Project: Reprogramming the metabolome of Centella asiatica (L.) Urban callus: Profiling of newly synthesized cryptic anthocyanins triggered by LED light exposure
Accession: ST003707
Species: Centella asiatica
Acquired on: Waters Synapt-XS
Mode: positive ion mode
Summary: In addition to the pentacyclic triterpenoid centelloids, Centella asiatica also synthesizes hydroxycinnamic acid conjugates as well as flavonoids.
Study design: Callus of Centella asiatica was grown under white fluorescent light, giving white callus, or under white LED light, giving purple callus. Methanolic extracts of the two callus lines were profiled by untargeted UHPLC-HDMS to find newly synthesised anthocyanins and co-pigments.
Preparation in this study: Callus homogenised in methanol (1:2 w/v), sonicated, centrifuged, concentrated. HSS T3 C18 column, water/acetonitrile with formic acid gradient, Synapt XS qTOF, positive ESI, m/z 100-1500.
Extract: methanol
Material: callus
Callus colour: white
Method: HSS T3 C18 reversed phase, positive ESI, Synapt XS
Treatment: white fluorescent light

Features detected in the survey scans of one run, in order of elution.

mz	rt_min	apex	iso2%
271.101	0.87	5.5e2	-
459.223	0.87	7.9e2	-
190.155	0.87	3.2e2	-
702.326	0.87	2.6e2	-
168.076	0.87	2.3e2	-
220.099	0.87	4.4e2	-
337.186	0.88	5.9e2	-
373.200	0.88	2.9e2	-
232.148	0.88	2.5e2	-
224.131	0.88	6.3e2	-
188.143	0.88	3.9e2	-
373.194	0.88	3.0e2	-
417.182	0.88	5.0e2	-
276.070	0.88	4.7e2	-
256.146	0.88	4.4e2	-
189.149	0.88	4.1e2	-
484.204	0.88	4.0e2	-
180.101	0.88	3.8e2	-
391.171	0.88	2.7e2	-
696.277	0.89	6.3e2	-
441.143	0.89	4.1e2	-
708.276	0.89	3.9e2	-
261.072	0.89	3.4e2	-
489.227	0.89	3.4e2	-
276.139	0.89	3.3e2	-
198.111	0.89	3.0e2	-
288.226	0.89	3.0e2	-
702.315	0.89	2.9e2	-
786.243	0.89	2.6e2	-
475.206	0.89	2.3e2	-
282.141	0.89	8.2e2	-
525.209	0.89	8.1e2	-
533.198	0.89	8.0e2	-
286.171	0.89	6.9e2	-
476.184	0.89	6.4e2	-
354.136	0.89	5.9e2	-
482.066	0.89	5.4e2	-
228.163	0.89	4.4e2	-
229.079	0.89	2.9e2	-
301.137	0.90	8.1e2	-
476.196	0.90	7.0e2	-
354.130	0.90	6.4e2	-
217.140	0.90	5.5e2	-
418.191	0.90	3.4e2	-
466.093	0.90	2.9e2	-
362.125	0.90	7.8e2	-
217.136	0.90	5.5e2	-
704.275	0.90	5.3e2	-
180.097	0.90	4.5e2	-
362.177	0.90	4.2e2	-
411.120	0.90	3.7e2	-
281.090	0.90	3.5e2	-
273.101	0.90	3.3e2	-
335.120	0.90	3.5e2	-
203.578	0.90	2.8e2	-
513.159	0.91	5.6e2	-
247.061	0.91	5.2e2	-
279.115	0.91	3.8e2	-
224.141	0.91	2.9e2	-
371.220	0.91	2.6e2	-
321.140	0.91	7.2e2	-
436.168	0.91	6.1e2	-
288.131	0.91	4.9e2	-
492.142	0.91	3.2e2	-
455.178	0.91	3.0e2	-
379.089	0.91	2.9e2	-
190.122	0.91	2.4e2	-
189.140	0.92	5.3e2	-
406.179	0.92	4.8e2	-
557.152	0.92	4.0e2	-
194.063	0.92	3.7e2	-
300.146	0.92	3.4e2	-
379.104	0.92	2.7e2	-
348.165	0.92	2.4e2	-
275.193	0.92	2.4e2	-
246.160	0.92	2.4e2	-
373.205	0.92	2.4e2	-
263.108	0.92	5.7e2	-
307.108	0.92	5.7e2	-
220.131	0.92	5.1e2	-
328.150	0.92	5.0e2	-
362.119	0.92	4.4e2	-
301.068	0.92	4.1e2	-
343.201	0.92	4.0e2	-
613.209	0.92	3.9e2	-
252.076	0.92	3.8e2	-
271.091	0.92	3.8e2	-
217.132	0.92	3.7e2	-
307.133	0.92	3.6e2	-
244.109	0.92	3.5e2	-
222.077	0.92	3.3e2	-
416.242	0.92	3.3e2	-
446.185	0.92	3.2e2	-
263.148	0.92	2.8e2	-
418.168	0.92	7.9e2	-
423.124	0.92	7.4e2	-
197.064	0.92	7.0e2	-
400.214	0.92	5.7e2	-
227.171	0.92	5.7e2	-
280.160	0.92	4.1e2	-
